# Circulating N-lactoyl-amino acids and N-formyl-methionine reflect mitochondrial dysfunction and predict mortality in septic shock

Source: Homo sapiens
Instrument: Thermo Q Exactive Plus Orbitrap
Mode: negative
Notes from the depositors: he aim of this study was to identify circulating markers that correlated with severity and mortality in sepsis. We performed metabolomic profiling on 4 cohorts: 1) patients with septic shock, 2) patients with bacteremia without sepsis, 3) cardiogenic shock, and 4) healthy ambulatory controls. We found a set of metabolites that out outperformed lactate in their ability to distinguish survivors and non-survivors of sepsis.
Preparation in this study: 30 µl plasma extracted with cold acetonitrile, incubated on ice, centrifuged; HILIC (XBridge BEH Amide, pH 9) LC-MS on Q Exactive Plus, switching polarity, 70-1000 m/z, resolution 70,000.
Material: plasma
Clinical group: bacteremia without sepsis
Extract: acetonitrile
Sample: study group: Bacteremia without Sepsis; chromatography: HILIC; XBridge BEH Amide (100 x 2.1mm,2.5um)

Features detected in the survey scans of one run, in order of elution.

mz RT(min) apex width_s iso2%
100.023 3.83 2.1e5 5 -
229.119 3.83 1.8e5 7 -
169.834 3.83 1.6e5 14 -
238.913 3.83 1.5e5 5 -
222.968 3.83 1.4e5 10 -
159.939 3.83 1.3e5 5 -
347.171 3.83 1.3e5 4 -
168.832 3.83 1.3e5 11 -
167.837 3.83 1.2e5 16 -
202.072 3.83 1.1e5 6 -
248.064 3.83 1.1e5 18 -
195.906 3.83 1.1e5 11 -
159.845 3.83 1.1e5 8 -
161.842 3.83 1.0e5 8 -
179.056 3.83 9.8e4 9 -
157.037 3.83 8.9e4 9 -
200.986 3.83 8.3e4 11 -
261.088 3.83 8.0e4 5 -
173.046 3.83 7.8e4 13 -
183.016 3.83 7.6e4 7 -
220.061 3.83 7.3e4 5 -
233.155 3.83 6.8e4 7 -
281.055 3.83 5.7e4 5 -
689.303 3.83 5.2e4 10 -
398.105 3.83 5.0e4 12 -
246.992 3.85 7.8e5 6 -
181.072 3.85 7.6e5 7 -
135.895 3.85 6.9e5 9 -
152.884 3.85 6.8e5 11 -
150.887 3.85 6.7e5 11 -
482.230 3.85 6.0e5 6 -
195.053 3.85 5.8e5 5 -
121.051 3.85 5.4e5 7 -
201.027 3.85 5.3e5 11 -
251.095 3.85 5.3e5 7 -
213.017 3.85 4.4e5 7 -
193.035 3.85 4.2e5 5 -
158.021 3.85 3.9e5 10 -
355.068 3.85 3.9e5 6 -
267.073 3.85 3.5e5 6 -
132.900 3.85 3.4e5 7 -
115.015 3.85 3.0e5 15 -
137.892 3.85 2.5e5 9 -
303.050 3.85 2.2e5 6 -
154.881 3.85 2.2e5 11 -
219.037 3.85 1.9e5 7 -
354.072 3.85 1.9e5 6 -
144.103 3.85 1.7e5 7 -
250.098 3.85 1.3e5 6 -
144.012 3.85 1.3e5 5 -
371.105 3.85 1.2e5 11 -
319.998 3.85 1.2e5 5 -
153.869 3.85 1.2e5 7 -
278.975 3.85 9.5e4 11 -
261.001 3.85 9.1e4 6 -
275.036 3.85 9.0e4 9 -
353.172 3.85 8.7e4 6 -
244.041 3.85 6.8e4 17 -
168.858 3.85 6.6e4 10 -
273.092 3.85 6.5e4 9 -
386.715 3.85 6.4e4 9 -
214.837 3.85 6.2e4 8 -
113.036 3.85 6.2e4 19 -
442.142 3.85 4.8e4 6 -
371.137 3.85 4.7e4 13 -
236.953 3.85 4.0e4 14 -
157.027 3.87 8.1e5 7 -
225.113 3.87 6.4e5 4 -
268.801 3.87 6.0e5 11 -
269.067 3.87 5.6e5 4 -
147.047 3.87 4.3e5 7 -
509.276 3.87 4.2e5 6 -
270.798 3.87 4.1e5 10 -
210.842 3.87 4.0e5 11 -
98.967 3.87 3.6e5 17 -
197.808 3.87 3.5e5 14 -
266.804 3.87 3.5e5 10 -
159.024 3.87 2.8e5 7 -
195.811 3.87 2.7e5 15 -
208.845 3.87 2.7e5 11 -
307.119 3.87 2.7e5 5 -
172.019 3.87 2.6e5 9 -
269.051 3.87 2.5e5 9 -
249.061 3.87 2.5e5 7 -
298.043 3.87 2.3e5 5 -
212.840 3.87 2.1e5 11 -
173.004 3.87 2.0e5 8 -
308.078 3.87 1.8e5 6 -
235.069 3.87 1.8e5 6 -
199.805 3.87 1.7e5 14 -
284.775 3.87 1.7e5 12 -
326.760 3.87 1.6e5 9 -
272.795 3.87 1.4e5 9 -
328.757 3.87 1.4e5 9 -
146.051 3.87 1.2e5 6 -
286.772 3.87 1.1e5 11 -
282.778 3.87 1.1e5 10 -
229.048 3.87 1.0e5 7 -
186.077 3.87 9.6e4 9 -
627.375 3.87 9.1e4 5 -
